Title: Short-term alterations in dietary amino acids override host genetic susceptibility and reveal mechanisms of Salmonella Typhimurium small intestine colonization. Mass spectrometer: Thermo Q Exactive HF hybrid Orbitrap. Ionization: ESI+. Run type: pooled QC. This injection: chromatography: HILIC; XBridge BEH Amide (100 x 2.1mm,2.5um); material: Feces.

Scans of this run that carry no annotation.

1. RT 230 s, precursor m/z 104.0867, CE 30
strong (>30%): 60.0810
medium (5-30%): 58.0654
weak (<5%): 59.0732

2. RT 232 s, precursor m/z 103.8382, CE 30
strong (>30%): 60.0810
medium (5-30%): 58.0654
weak (<5%): 59.0732

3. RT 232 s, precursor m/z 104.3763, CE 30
strong (>30%): 60.0810
medium (5-30%): 58.0654
weak (<5%): 59.0733

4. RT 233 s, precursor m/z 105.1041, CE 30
strong (>30%): 60.0810 61.0843
medium (5-30%): 59.0688
weak (<5%): 58.0654

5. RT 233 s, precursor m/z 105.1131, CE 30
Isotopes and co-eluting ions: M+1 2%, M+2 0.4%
strong (>30%): 105.1104
medium (5-30%): 60.0810 61.0843
weak (<5%): 58.0655 59.0687

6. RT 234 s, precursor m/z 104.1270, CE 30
strong (>30%): 60.0810
medium (5-30%): 58.0654
weak (<5%): 59.0733

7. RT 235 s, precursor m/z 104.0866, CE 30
strong (>30%): 60.0810
medium (5-30%): 58.0654
weak (<5%): 59.0733

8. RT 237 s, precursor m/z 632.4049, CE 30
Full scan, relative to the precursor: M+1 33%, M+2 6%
strong (>30%): 59.0606
medium (5-30%): 574.3522

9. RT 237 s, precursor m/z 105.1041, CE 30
strong (>30%): 60.0810 61.0843
medium (5-30%): 58.0653 59.0687

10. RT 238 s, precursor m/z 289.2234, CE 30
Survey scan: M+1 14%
strong (>30%): 59.0606
medium (5-30%): 231.0796
weak (<5%): 73.0440 271.1068

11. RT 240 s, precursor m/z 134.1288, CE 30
strong (>30%): 87.6538 132.1755

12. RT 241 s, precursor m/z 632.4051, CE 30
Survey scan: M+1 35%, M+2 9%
strong (>30%): 59.0606
medium (5-30%): 574.3522

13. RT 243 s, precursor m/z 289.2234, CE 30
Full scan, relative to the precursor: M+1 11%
strong (>30%): 59.0607
weak (<5%): 67.1924 94.3511 95.3598 127.0386

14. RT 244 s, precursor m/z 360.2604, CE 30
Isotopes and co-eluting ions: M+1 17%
strong (>30%): 59.0606
weak (<5%): 70.0653 247.1118

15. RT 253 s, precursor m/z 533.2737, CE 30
strong (>30%): 462.2672 480.2779 533.2723
medium (5-30%): 126.0219 199.1480 208.0637 209.1327 213.1637 227.1431 319.2422 337.2523 357.2404 498.2894
weak (<5%): 107.0849 159.1170 225.1635 227.1790 479.2655

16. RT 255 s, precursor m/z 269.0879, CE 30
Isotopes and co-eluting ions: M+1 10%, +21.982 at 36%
strong (>30%): 137.0459

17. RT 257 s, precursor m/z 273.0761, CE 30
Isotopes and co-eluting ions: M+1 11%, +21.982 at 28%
strong (>30%): 141.0340
medium (5-30%): 89.0423

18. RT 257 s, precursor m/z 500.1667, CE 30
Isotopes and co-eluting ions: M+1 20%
strong (>30%): 112.0504
medium (5-30%): 228.0980
weak (<5%): 464.2727

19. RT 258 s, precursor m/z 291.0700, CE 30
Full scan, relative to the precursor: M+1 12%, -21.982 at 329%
strong (>30%): 159.0278
medium (5-30%): 291.0701

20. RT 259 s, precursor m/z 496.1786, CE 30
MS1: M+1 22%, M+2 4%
strong (>30%): 112.0505
weak (<5%): 228.0981

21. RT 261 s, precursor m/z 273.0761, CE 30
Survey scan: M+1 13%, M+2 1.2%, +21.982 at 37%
strong (>30%): 141.0340
weak (<5%): 89.0423

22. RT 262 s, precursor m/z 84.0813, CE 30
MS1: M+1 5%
strong (>30%): 84.0813
medium (5-30%): 55.0546 56.0498
weak (<5%): 53.0389 67.0545

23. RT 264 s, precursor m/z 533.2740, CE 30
strong (>30%): 462.2671 480.2781 533.2723
medium (5-30%): 126.0220 208.0639 209.1324 213.1639 227.1431 319.2420 337.2524 357.2396 498.2881
weak (<5%): 159.1171 199.1479 227.1798 241.1944 461.2542 479.2636

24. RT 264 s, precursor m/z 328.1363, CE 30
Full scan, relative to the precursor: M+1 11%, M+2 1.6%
strong (>30%): 60.0559
medium (5-30%): 70.0652 215.1390
weak (<5%): 86.0968 116.0707 229.1548

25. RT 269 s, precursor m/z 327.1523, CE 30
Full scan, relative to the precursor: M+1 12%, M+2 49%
strong (>30%): 60.0559 152.0568
medium (5-30%): 70.0652 230.1577
weak (<5%): 71.0685 84.0813 86.0969 130.0865 156.0803 182.0498 208.0290 229.1538 268.1048

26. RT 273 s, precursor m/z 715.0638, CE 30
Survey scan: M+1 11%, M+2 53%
strong (>30%): 88.0640 179.0405 285.0473 287.0443 338.0503 340.0474
medium (5-30%): 71.0372 73.0339 90.0612 177.0435 181.0380 232.0442 234.0418 283.0511 289.0405 336.0526 342.0446 488.2599

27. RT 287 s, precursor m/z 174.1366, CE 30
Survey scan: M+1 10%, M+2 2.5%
strong (>30%): 128.1310
medium (5-30%): 127.1248 174.1366
weak (<5%): 137.0869

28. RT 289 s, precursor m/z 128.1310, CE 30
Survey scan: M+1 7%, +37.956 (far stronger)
strong (>30%): 128.1310
medium (5-30%): 108.0857 109.0919
weak (<5%): 82.0655 96.0857 97.0919 100.1140 101.1199 110.0980

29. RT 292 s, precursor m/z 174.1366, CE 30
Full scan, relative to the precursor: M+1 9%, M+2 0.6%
strong (>30%): 128.1310
medium (5-30%): 127.1248 174.1367
weak (<5%): 137.0871

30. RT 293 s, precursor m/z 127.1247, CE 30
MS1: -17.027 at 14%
strong (>30%): 127.1247
medium (5-30%): 107.0795 108.0857
weak (<5%): 56.0085 96.0860 98.1016 99.1077 100.1139 109.0922

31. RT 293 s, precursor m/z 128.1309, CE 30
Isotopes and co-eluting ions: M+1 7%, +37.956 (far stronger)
strong (>30%): 128.1310
medium (5-30%): 108.0856 109.0919
weak (<5%): 69.9270 96.0860 97.0920 100.1142 101.1199 109.0697 110.0981

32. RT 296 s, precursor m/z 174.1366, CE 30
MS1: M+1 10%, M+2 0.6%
strong (>30%): 128.1310
medium (5-30%): 127.1248 174.1366
weak (<5%): 137.0869

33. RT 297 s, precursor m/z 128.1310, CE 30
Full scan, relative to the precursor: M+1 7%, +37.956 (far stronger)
strong (>30%): 128.1310
medium (5-30%): 100.1140 108.0856 109.0919
weak (<5%): 82.0656 96.0861 97.0920 99.1076 101.1202 110.0979

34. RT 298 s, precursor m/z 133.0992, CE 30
strong (>30%): 87.1001
medium (5-30%): 86.0969

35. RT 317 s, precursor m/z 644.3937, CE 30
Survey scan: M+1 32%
strong (>30%): 513.2997
medium (5-30%): 86.0968 370.2748 388.2850 495.2889
weak (<5%): 57.0309 70.0651 72.0808 126.0219 132.1017 477.2641

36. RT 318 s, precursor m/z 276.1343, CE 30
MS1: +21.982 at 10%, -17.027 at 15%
strong (>30%): 85.0289 188.0707 205.0973
medium (5-30%): 60.0810 87.0445 99.0555 115.0389 130.0654 132.0809 144.0810 146.0602 159.0918 217.0711 230.1284 259.1074
weak (<5%): 170.0600 187.0873 199.0610

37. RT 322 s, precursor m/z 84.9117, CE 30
strong (>30%): 84.9117

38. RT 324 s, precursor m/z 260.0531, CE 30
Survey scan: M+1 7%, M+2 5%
strong (>30%): 260.0533
weak (<5%): 162.8999 247.2133

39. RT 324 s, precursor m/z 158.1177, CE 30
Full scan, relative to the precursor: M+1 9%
strong (>30%): 158.1176
weak (<5%): 102.0914

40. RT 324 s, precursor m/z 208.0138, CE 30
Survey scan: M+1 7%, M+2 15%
strong (>30%): 208.0142
medium (5-30%): 64.9671 139.8871

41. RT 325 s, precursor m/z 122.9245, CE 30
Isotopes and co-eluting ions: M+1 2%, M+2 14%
strong (>30%): 54.4781 54.8937 70.5952

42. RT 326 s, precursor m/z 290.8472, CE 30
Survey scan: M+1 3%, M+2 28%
strong (>30%): 122.9244
medium (5-30%): 206.8859

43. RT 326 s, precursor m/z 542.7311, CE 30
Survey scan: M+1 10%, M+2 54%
strong (>30%): 122.9244 206.8859 290.8473

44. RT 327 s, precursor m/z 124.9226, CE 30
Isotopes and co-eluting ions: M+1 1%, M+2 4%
strong (>30%): 125.0714 125.1071

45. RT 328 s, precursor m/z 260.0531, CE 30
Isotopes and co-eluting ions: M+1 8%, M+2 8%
strong (>30%): 260.0533
weak (<5%): 71.0083 159.1999 227.1885

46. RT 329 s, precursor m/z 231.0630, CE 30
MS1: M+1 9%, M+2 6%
strong (>30%): 231.0630
medium (5-30%): 67.6180 72.2656 80.1848 86.0971 99.2728

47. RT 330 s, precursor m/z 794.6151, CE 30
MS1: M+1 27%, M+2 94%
strong (>30%): 122.9245 206.8860 290.8474
medium (5-30%): 374.8090 458.7697
weak (<5%): 290.8755

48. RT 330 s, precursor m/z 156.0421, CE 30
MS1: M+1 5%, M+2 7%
strong (>30%): 156.0422
medium (5-30%): 74.0964 112.0523
weak (<5%): 96.9689 130.0630

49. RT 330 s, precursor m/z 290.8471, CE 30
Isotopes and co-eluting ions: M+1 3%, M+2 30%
strong (>30%): 122.9245
medium (5-30%): 206.8860

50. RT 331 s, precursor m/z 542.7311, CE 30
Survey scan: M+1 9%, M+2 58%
strong (>30%): 122.9245 206.8859 290.8473

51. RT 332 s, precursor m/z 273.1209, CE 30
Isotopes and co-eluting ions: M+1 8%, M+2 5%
strong (>30%): 156.0422

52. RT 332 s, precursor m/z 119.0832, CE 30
strong (>30%): 58.0654 59.0688 59.0732 60.0765
medium (5-30%): 59.0629

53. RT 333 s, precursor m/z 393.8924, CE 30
strong (>30%): 225.9702
medium (5-30%): 120.0809
weak (<5%): 122.9247

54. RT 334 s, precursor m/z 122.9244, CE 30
strong (>30%): 110.2687

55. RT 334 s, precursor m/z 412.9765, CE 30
strong (>30%): 225.9702

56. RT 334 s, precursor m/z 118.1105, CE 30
strong (>30%): 58.0654 59.0732

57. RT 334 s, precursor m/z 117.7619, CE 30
strong (>30%): 58.0654 59.0732

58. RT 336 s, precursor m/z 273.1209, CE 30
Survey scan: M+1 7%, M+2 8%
strong (>30%): 156.0422
medium (5-30%): 114.0662
weak (<5%): 273.1208

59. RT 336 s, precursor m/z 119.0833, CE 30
strong (>30%): 58.0654 59.0687 59.0732 60.0765

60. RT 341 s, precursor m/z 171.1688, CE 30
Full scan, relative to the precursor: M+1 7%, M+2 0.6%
strong (>30%): 171.1690
medium (5-30%): 103.0391
weak (<5%): 85.0288 111.1478
